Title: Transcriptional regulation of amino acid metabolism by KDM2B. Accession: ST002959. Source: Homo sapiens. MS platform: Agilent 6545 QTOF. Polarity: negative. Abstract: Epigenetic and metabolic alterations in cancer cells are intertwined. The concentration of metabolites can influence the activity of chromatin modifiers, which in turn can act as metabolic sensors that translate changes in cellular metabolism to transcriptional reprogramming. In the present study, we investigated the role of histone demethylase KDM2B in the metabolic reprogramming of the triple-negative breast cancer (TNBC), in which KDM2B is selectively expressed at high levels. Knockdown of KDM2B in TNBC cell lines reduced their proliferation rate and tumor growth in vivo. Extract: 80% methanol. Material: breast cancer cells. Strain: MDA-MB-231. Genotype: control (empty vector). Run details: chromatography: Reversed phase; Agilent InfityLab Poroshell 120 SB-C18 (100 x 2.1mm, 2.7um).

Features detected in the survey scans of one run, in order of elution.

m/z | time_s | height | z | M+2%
621.038 | 874 | 6.8e4 | - | -
699.152 | 874 | 5.2e4 | - | -
649.032 | 874 | 5.0e4 | - | -
277.050 | 875 | 3.6e5 | 1 | -
327.164 | 875 | 2.0e5 | - | -
633.039 | 875 | 1.4e5 | - | -
495.008 | 875 | 1.4e5 | 1 | 94
629.025 | 875 | 1.1e5 | - | -
488.998 | 875 | 9.0e4 | - | -
591.029 | 875 | 8.9e4 | - | -
571.039 | 875 | 8.3e4 | - | -
693.040 | 875 | 7.9e4 | - | -
667.021 | 875 | 5.4e4 | - | -
235.041 | 876 | 2.0e5 | - | -
255.196 | 876 | 1.3e5 | - | -
513.017 | 876 | 1.2e5 | - | -
559.020 | 876 | 1.1e5 | - | -
540.993 | 876 | 9.4e4 | - | -
162.981 | 876 | 6.6e4 | - | -
381.018 | 876 | 6.4e4 | - | -
459.224 | 876 | 4.9e4 | - | -
535.021 | 877 | 1.1e5 | - | -
464.998 | 877 | 1.1e5 | - | -
603.009 | 877 | 6.7e4 | - | -
406.995 | 877 | 6.2e4 | - | -
375.006 | 877 | 5.4e4 | - | -
315.181 | 877 | 7.2e4 | - | -
311.223 | 878 | 2.1e5 | 1 | -
465.017 | 878 | 9.1e4 | - | -
464.302 | 878 | 8.3e4 | - | -
282.981 | 878 | 8.0e4 | - | -
595.040 | 878 | 7.8e4 | 1 | -
429.016 | 878 | 6.9e4 | - | -
627.006 | 878 | 5.2e4 | - | -
159.007 | 878 | 3.2e5 | - | -
613.033 | 878 | 8.7e4 | - | -
455.014 | 879 | 1.5e5 | - | -
545.043 | 879 | 9.7e4 | - | -
679.022 | 879 | 7.7e4 | - | -
185.006 | 879 | 5.5e4 | - | -
639.068 | 879 | 4.8e4 | - | -
619.021 | 880 | 1.8e5 | - | -
416.998 | 880 | 8.6e4 | - | -
371.014 | 880 | 5.4e4 | - | -
132.014 | 881 | 5.4e4 | - | -
649.010 | 882 | 4.7e4 | - | -
437.003 | 882 | 1.0e5 | - | -
423.239 | 882 | 9.3e4 | 1 | -
353.135 | 882 | 9.0e4 | - | -
384.992 | 882 | 5.4e4 | - | -
130.016 | 883 | 1.4e5 | - | -
287.223 | 883 | 9.2e4 | - | -
476.876 | 883 | 7.2e4 | - | -
679.062 | 883 | 5.4e4 | - | -
313.239 | 883 | 1.3e5 | - | -
435.008 | 883 | 8.6e4 | - | -
474.880 | 883 | 7.6e4 | - | -
502.995 | 884 | 8.6e4 | - | -
463.021 | 884 | 7.1e4 | - | -
241.181 | 884 | 6.6e4 | - | -
622.993 | 885 | 4.8e4 | - | -
358.232 | 885 | 6.9e4 | - | -
102.947 | 885 | 1.9e5 | - | -
503.015 | 886 | 1.0e5 | - | -
561.038 | 886 | 9.5e4 | - | -
187.133 | 886 | 7.3e4 | - | -
289.073 | 886 | 6.3e4 | - | -
407.013 | 886 | 5.9e4 | - | -
333.078 | 886 | 5.6e4 | - | -
609.017 | 887 | 7.1e4 | - | -
266.104 | 887 | 3.7e5 | 1 | -
597.019 | 887 | 1.2e5 | - | -
428.997 | 887 | 7.6e4 | - | -
595.020 | 887 | 7.0e4 | - | -
627.048 | 887 | 5.8e4 | - | -
283.191 | 888 | 1.4e5 | 1 | -
189.035 | 888 | 9.7e4 | - | -
149.023 | 888 | 9.6e4 | - | -
647.053 | 888 | 9.2e4 | - | -
329.197 | 888 | 7.4e4 | - | -
287.072 | 888 | 7.3e4 | - | -
341.179 | 888 | 2.2e5 | 1 | -
509.004 | 888 | 9.1e4 | - | -
259.049 | 888 | 8.9e4 | - | -
173.027 | 888 | 8.2e4 | - | -
476.999 | 888 | 6.7e4 | - | -
425.103 | 888 | 5.2e4 | - | -
357.229 | 889 | 3.0e5 | - | -
434.989 | 889 | 7.1e4 | - | -
665.045 | 890 | 1.1e5 | - | -
280.049 | 890 | 1.0e5 | - | -
533.005 | 890 | 9.5e4 | - | -
653.045 | 890 | 5.2e4 | - | -
395.013 | 890 | 5.0e4 | - | -
131.012 | 890 | 1.8e5 | - | -
237.038 | 890 | 1.2e5 | - | -
575.014 | 890 | 8.1e4 | - | -
281.045 | 890 | 6.9e4 | - | -
392.997 | 890 | 6.3e4 | - | -
671.034 | 890 | 5.5e4 | - | -
